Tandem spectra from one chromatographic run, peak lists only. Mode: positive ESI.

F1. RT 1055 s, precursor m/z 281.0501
strong (>30%): 263.188
medium (5-30%): 245.194 264.283 246.201 123.138 235.235
weak (<5%): 221.157 223.039 169.125 109.127 207.132 253.250 107.058 179.132

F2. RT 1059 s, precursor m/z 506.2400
strong (>30%): 365.292 489.236 488.477 461.294
medium (5-30%): 446.395 443.306 447.424 487.784 448.274 366.039
weak (<5%): 425.472 419.343 462.473 433.275

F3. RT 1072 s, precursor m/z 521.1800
strong (>30%): 184.072 104.107
medium (5-30%): 185.076 133.085 105.110 137.134
weak (<5%): 463.241 168.150 138.873 101.861 288.923 396.276 281.942 483.569

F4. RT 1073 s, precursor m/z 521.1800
strong (>30%): 503.370 502.367 512.772
medium (5-30%): 183.947 513.432 476.451 504.301 475.700 461.185 489.369 459.307 485.548 488.492 458.283

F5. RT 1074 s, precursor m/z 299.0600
strong (>30%): 283.007 281.198 199.033 239.172
medium (5-30%): 282.190 267.276 263.246 280.324 240.123 257.929 253.208 254.197 240.990 235.218

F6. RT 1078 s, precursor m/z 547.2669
strong (>30%): 529.404 530.448 528.485
medium (5-30%): 487.294 502.477 489.441 511.349 484.408 488.391 491.182 184.037 353.191 501.412 473.226

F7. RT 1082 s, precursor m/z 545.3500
strong (>30%): 527.368 486.274 487.164 528.356
medium (5-30%): 482.406 500.308 447.392 485.290 341.288 513.432 184.177 498.774 464.193 415.202

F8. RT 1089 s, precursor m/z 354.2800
strong (>30%): 103.075 175.073 266.977 337.243
medium (5-30%): 336.387 309.252
weak (<5%): 284.998 294.247 339.040

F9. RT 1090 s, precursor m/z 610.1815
strong (>30%): 285.008 355.068 221.083 149.044 299.061 281.050
medium (5-30%): 239.094 400.983 418.994 344.976 266.998 167.055 225.041 184.072

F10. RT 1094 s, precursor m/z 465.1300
strong (>30%): 447.393 448.187 409.122 420.343 258.972 433.254 387.226 446.484
medium (5-30%): 419.418 256.993 258.114 113.081 429.404 407.328

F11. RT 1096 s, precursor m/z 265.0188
strong (>30%): 247.140
medium (5-30%): 219.140 246.184 205.163 229.161 223.154 207.132 148.927 109.076 221.151
weak (<5%): 151.182 165.166 193.136 141.142

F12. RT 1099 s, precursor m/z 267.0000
strong (>30%): 249.180
medium (5-30%): 211.034 231.221 169.091 207.234 155.094 123.020 239.236 248.179 250.253 221.223 209.173 137.042 203.006

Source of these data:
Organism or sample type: Mus musculus
Acquired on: LTQ Orbitrap Velos
Study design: Mouse lungs were collected after infection with wild-type H7N9 influenza virus, mutant H7N9 viruses or mock inoculum. Lipidomics was measured at 1, 2, 4 and 7 days post infection to follow the host lipid response over time.
Time: 4 days
Material: lung
Treatment: mock infection (PBS)
Method: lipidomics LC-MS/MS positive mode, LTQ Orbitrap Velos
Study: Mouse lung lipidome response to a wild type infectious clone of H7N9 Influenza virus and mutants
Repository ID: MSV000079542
